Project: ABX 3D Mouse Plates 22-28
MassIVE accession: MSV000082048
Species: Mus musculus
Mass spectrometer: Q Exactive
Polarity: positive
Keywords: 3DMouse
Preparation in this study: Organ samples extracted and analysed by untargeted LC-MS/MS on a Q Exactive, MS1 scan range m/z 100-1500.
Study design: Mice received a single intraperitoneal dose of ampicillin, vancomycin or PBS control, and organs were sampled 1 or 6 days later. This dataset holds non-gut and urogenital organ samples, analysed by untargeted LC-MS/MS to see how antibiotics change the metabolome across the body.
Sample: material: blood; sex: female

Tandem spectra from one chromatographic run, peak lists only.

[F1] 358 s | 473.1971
m/z:
62.0692,136.9307,154.9412,172.9520,210.9682,228.9782,319.1945,337.2052,455.1873,473.1980
height:
7,13,35,38,10,11,44,31,55,100

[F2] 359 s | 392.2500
m/z:
64.9776,94.0643,127.9105,189.8067,271.1400,392.2489
height:
5,4,4,4,5,100

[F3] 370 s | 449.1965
m/z:
136.9311,154.9417,172.9520,190.9626,192.9577,210.9682,228.9789,246.9899,393.1732,449.1976
height:
20,42,52,19,5,30,41,4,5,100

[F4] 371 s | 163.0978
m/z:
72.9374,90.9475,100.0240,107.0489,113.9636,131.9742,136.0868,139.9818,140.0293,163.0977
height:
24,12,12,4,88,31,4,9,11,100

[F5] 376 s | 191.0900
m/z:
52.9274,57.0115,62.9121,125.1540,127.9693,131.0854,149.0816,150.1024
height:
39,49,47,47,43,60,100,73

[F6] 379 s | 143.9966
m/z:
62.9294,79.0180,84.9598,88.0234,102.9701,116.9719,120.0235,120.9650,121.9660,122.0191
height:
9,25,100,9,16,6,13,9,49,90

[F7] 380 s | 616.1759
m/z:
79.9064,90.9095,169.8343,174.2063,409.0213,409.3127,498.1500,557.1615,558.1652,616.1770
height:
3,3,4,3,3,3,13,46,7,100

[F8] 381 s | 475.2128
m/z:
129.8821,136.9310,154.9415,172.9521,210.9680,228.9783,339.2209,433.2043,457.2038,475.2115
height:
7,9,38,27,32,30,12,11,12,100

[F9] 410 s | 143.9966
m/z:
62.9295,70.0129,79.0181,84.9598,88.0231,102.9702,103.9555,120.9650,121.9661,122.0191
height:
14,10,52,74,26,13,10,10,100,57

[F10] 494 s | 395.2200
m/z:
116.9716,158.9951,170.9950,173.0105,174.9898,177.0058,189.0049,313.1663,331.1771,349.1877
height:
32,29,24,44,39,26,51,39,100,41

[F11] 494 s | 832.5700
m/z:
86.0965,124.9994,146.9813,184.0731
height:
16,4,10,100

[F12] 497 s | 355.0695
m/z:
73.0471,77.0055,91.0573,93.0366,95.0158,117.0729,131.0883,285.0096,331.3017,355.0698
height:
42,21,100,17,37,24,21,44,21,51

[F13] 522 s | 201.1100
m/z:
77.9530,111.9140,161.0950,170.8248,201.1137
height:
5,5,8,5,100

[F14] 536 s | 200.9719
m/z:
51.9384,74.0964,156.1148,160.0879,161.0952,181.1427
height:
65,74,73,77,100,63

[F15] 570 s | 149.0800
m/z:
67.0289,68.0497,76.9840,80.0496,107.0602,108.0551,108.0814,121.0282,121.0758,149.0820
height:
2,3,2,2,4,3,2,4,5,100

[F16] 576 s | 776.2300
m/z:
73.0470,91.0573,167.0552,223.0636,225.0428,285.0089,299.0611,355.0699,359.0278,371.1009
height:
50,100,31,32,30,54,80,82,42,22

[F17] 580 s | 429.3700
m/z:
73.1050,91.0572,105.0365,148.0999,163.1108,165.0909,208.8780,218.0395,398.0318,429.3724
height:
6,7,7,8,27,100,7,9,9,30

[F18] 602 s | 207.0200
m/z:
115.9639,133.9745,156.9909,165.9907,184.0013
height:
100,29,5,9,15

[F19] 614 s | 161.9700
m/z:
58.3937,68.4556,69.7634,76.9825,87.1256,98.6516,99.8467,118.3407,124.3408
height:
74,75,83,72,90,94,83,100,98

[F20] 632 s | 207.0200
m/z:
115.9639,133.9744,156.9906,165.9907,184.0012
height:
100,28,5,8,13

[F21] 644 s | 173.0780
m/z:
59.0497,118.9670,141.9831,173.0784
height:
3,7,4,100

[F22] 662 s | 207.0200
m/z:
115.9639,133.9744,156.9903,165.1133,165.9907,184.0016
height:
100,33,4,5,9,17

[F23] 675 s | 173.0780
m/z:
57.0703,59.0494,63.0224,118.9674,173.0784
height:
3,2,2,4,100

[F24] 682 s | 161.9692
m/z:
121.0763,122.0838
height:
100,83

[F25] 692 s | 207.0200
m/z:
115.9639,133.9744,156.9904,165.1130,165.9910,184.0013
height:
100,27,4,6,9,14

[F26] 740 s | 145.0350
m/z:
62.9294,84.9598,97.0075,103.9557,121.9660,122.0191
height:
7,11,7,5,48,100
